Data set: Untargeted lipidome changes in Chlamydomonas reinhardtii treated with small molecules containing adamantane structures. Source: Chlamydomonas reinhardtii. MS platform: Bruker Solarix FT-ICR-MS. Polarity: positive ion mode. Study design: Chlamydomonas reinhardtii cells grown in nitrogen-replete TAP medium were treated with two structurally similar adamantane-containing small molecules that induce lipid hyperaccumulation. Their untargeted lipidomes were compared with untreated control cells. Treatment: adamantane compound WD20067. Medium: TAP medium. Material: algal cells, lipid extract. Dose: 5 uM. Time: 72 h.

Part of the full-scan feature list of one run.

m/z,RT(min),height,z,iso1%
1924.019,3.04,2.8e6,-,-
1928.156,3.11,4.2e6,-,-
1932.315,3.14,5.3e6,-,-
1932.336,3.17,5.4e6,-,-
1928.187,3.17,4.3e6,-,-
1936.518,3.18,5.6e6,-,-
1924.047,3.21,3.0e6,-,-
1940.685,3.25,4.6e6,-,-
1936.513,3.30,5.8e6,-,-
1928.179,3.31,4.2e6,-,-
646.548,3.31,2.1e6,-,-
1944.915,3.34,3.0e6,-,-
646.596,3.36,2.2e6,-,-
1924.036,3.41,2.9e6,-,-
646.148,3.46,2.2e6,-,-
1940.667,3.49,4.5e6,-,-
1944.877,3.49,2.8e6,-,-
1936.472,3.55,5.9e6,-,-
1932.299,3.56,5.5e6,-,-
1924.003,3.59,3.0e6,-,-
1932.279,3.71,5.2e6,-,-
646.245,3.79,2.8e6,-,-
1928.142,3.89,4.3e6,-,-
646.088,3.89,2.1e6,-,-
646.073,3.91,2.8e6,-,-
1940.666,3.94,4.6e6,-,-
646.024,3.94,2.5e6,-,-
646.113,4.01,2.7e6,-,-
1944.875,4.02,2.9e6,-,-
1940.631,4.07,4.6e6,-,-
1928.171,4.21,4.2e6,-,-
646.120,4.21,2.4e6,-,-
1944.906,4.23,2.9e6,-,-
1940.695,4.26,4.5e6,-,-
1936.502,4.27,5.6e6,-,-
1924.032,4.27,2.8e6,-,-
646.609,4.30,2.2e6,-,-
646.183,4.32,2.0e6,-,-
646.206,4.38,2.2e6,-,-
1936.562,4.39,5.8e6,-,-
646.145,4.39,2.8e6,-,-
1940.754,4.40,4.5e6,-,-
1928.230,4.47,4.1e6,-,-
646.599,4.48,2.1e6,-,-
646.057,4.51,2.6e6,-,-
646.067,4.57,2.9e6,-,-
1932.357,4.58,5.3e6,-,-
1944.941,4.58,2.9e6,-,-
1936.528,4.60,5.8e6,-,-
1940.721,4.60,4.5e6,-,-
1924.071,4.61,2.8e6,-,-
1928.209,4.62,4.1e6,-,-
646.543,4.68,2.2e6,-,-
1932.417,4.70,5.3e6,-,-
1924.122,4.72,2.8e6,-,-
646.103,4.74,2.4e6,-,-
646.020,4.78,2.8e6,-,-
1944.967,4.81,2.9e6,-,-
646.167,4.84,2.2e6,-,-
646.126,4.88,2.1e6,-,-
646.064,4.90,2.5e6,2,72
646.528,4.90,2.1e6,-,-
646.108,4.94,2.7e6,-,-
645.642,4.94,2.2e6,-,-
1936.560,4.96,5.9e6,-,-
645.623,4.96,2.1e6,-,-
646.084,5.02,2.2e6,-,-
1924.119,5.08,3.0e6,-,-
1936.590,5.09,5.8e6,-,-
1928.227,5.10,4.3e6,-,-
1932.385,5.20,5.4e6,-,-
1924.094,5.23,2.9e6,-,-
645.964,5.24,2.4e6,-,-
646.108,5.30,2.1e6,-,-
646.021,5.39,2.0e6,-,-
1936.531,5.41,5.8e6,-,-
1940.723,5.41,4.7e6,-,-
1944.939,5.41,2.9e6,-,-
1924.056,5.41,2.8e6,-,-
646.052,5.42,2.4e6,-,-
1944.971,5.43,2.8e6,-,-
1932.357,5.44,5.5e6,-,-
646.003,5.48,2.5e6,-,-
1924.045,5.70,2.9e6,-,-
1928.184,5.74,4.1e6,-,-
1928.223,5.86,4.2e6,-,-
1936.542,5.89,5.9e6,-,-
1944.952,5.89,2.9e6,-,-
1924.084,5.89,2.9e6,-,-
646.211,5.90,2.9e6,-,-
645.746,5.90,2.2e6,-,-
646.677,5.90,2.1e6,-,-
1932.367,6.02,5.4e6,-,-
1940.734,6.02,4.6e6,-,-
1928.201,6.10,4.3e6,-,-
1924.062,6.10,2.9e6,-,-
1932.311,6.14,5.3e6,-,-
1928.156,6.14,4.2e6,-,-
1944.886,6.24,2.8e6,-,-
646.772,6.24,2.2e6,-,-
645.838,6.24,2.1e6,-,-
646.273,6.30,2.9e6,-,-
1923.978,6.34,2.8e6,-,-
646.216,6.46,2.9e6,-,-
646.190,6.47,2.7e6,-,-
1940.667,6.48,4.5e6,-,-
1928.144,6.48,4.2e6,-,-
1936.474,6.52,5.8e6,-,-
646.624,6.52,2.1e6,-,-
645.693,6.52,2.0e6,-,-
1932.301,6.53,5.3e6,-,-
1944.879,6.53,2.8e6,-,-
1936.445,6.57,5.8e6,-,-
1940.639,6.60,4.6e6,-,-
1928.115,6.60,4.4e6,-,-
646.145,6.61,2.8e6,-,-
646.204,6.63,2.3e6,-,-
1923.977,6.64,2.9e6,-,-
1932.272,6.73,5.2e6,-,-
1944.845,6.78,2.9e6,-,-
646.655,6.85,2.3e6,-,-
1944.880,6.92,2.9e6,-,-
645.744,6.97,2.1e6,-,-
646.676,6.97,2.0e6,-,-
1932.301,6.99,5.4e6,-,-
1924.005,7.04,2.9e6,-,-
1940.667,7.07,4.7e6,-,-
646.179,7.09,2.2e6,-,-
1932.291,7.14,5.3e6,-,-
1944.871,7.15,2.7e6,-,-
646.164,7.16,2.3e6,-,-
1923.995,7.24,2.8e6,-,-
1940.651,7.26,4.5e6,-,-
1932.275,7.29,5.1e6,-,-
1923.981,7.29,2.8e6,-,-
646.171,7.33,2.8e6,-,-
645.703,7.33,2.1e6,-,-
1944.854,7.35,2.9e6,-,-
1936.450,7.36,5.8e6,-,-
1940.618,7.40,4.5e6,-,-
1932.253,7.48,5.3e6,-,-
646.147,7.49,2.1e6,-,-
1923.957,7.55,2.8e6,-,-
646.181,7.59,2.3e6,-,-
646.304,7.65,2.8e6,-,-
1940.641,7.67,4.5e6,-,-
1944.805,7.73,2.9e6,-,-
1936.448,7.76,5.8e6,-,-
1944.861,7.76,3.0e6,-,-
646.207,7.89,2.9e6,-,-
1944.846,7.90,2.9e6,-,-
646.195,7.96,2.2e6,-,-
1928.118,8.06,4.3e6,-,-
1932.274,8.09,5.3e6,-,-
1928.092,8.19,4.2e6,-,-
1940.619,8.26,4.7e6,-,-
646.154,8.26,2.4e6,-,-
1932.252,8.27,5.4e6,-,-
1923.958,8.30,2.9e6,-,-
646.174,8.44,3.0e6,-,-
1932.240,8.52,5.3e6,-,-
1944.867,8.62,2.8e6,-,-
1936.461,8.65,5.8e6,-,-
1932.285,8.65,5.2e6,-,-
1928.128,8.65,4.1e6,-,-
646.211,8.67,2.6e6,-,-
1923.992,8.68,3.0e6,-,-
646.219,8.78,2.1e6,-,-
1932.266,8.89,5.3e6,-,-
1932.251,8.90,5.2e6,-,-
1928.109,8.93,4.2e6,-,-
1923.969,8.93,2.8e6,-,-
645.551,8.96,2.3e6,-,-
646.480,8.96,2.1e6,-,-
1936.441,8.98,5.8e6,-,-
645.950,9.01,2.7e6,-,-
1940.633,9.02,4.5e6,-,-
1944.838,9.06,2.7e6,-,-
1932.228,9.07,5.3e6,-,-
1940.598,9.07,4.7e6,-,-
1923.934,9.07,3.0e6,-,-
646.418,9.12,2.2e6,-,-
1944.806,9.17,2.7e6,-,-
1936.445,9.18,5.8e6,-,-
646.507,9.27,2.1e6,-,-
646.046,9.28,2.5e6,-,-
1923.973,9.30,3.0e6,-,-
1932.270,9.31,5.2e6,-,-
646.172,9.32,2.3e6,-,-
1944.849,9.33,3.0e6,-,-
1940.639,9.50,4.5e6,-,-
1928.112,9.54,4.3e6,-,-
645.549,9.74,2.0e6,-,-
646.018,9.75,2.6e6,-,-
1928.105,9.91,4.2e6,-,-
646.024,9.98,2.4e6,-,-
1944.864,10.01,2.9e6,-,-
1923.967,10.02,3.0e6,-,-
1932.281,10.04,5.3e6,-,-
1940.636,10.04,4.6e6,-,-
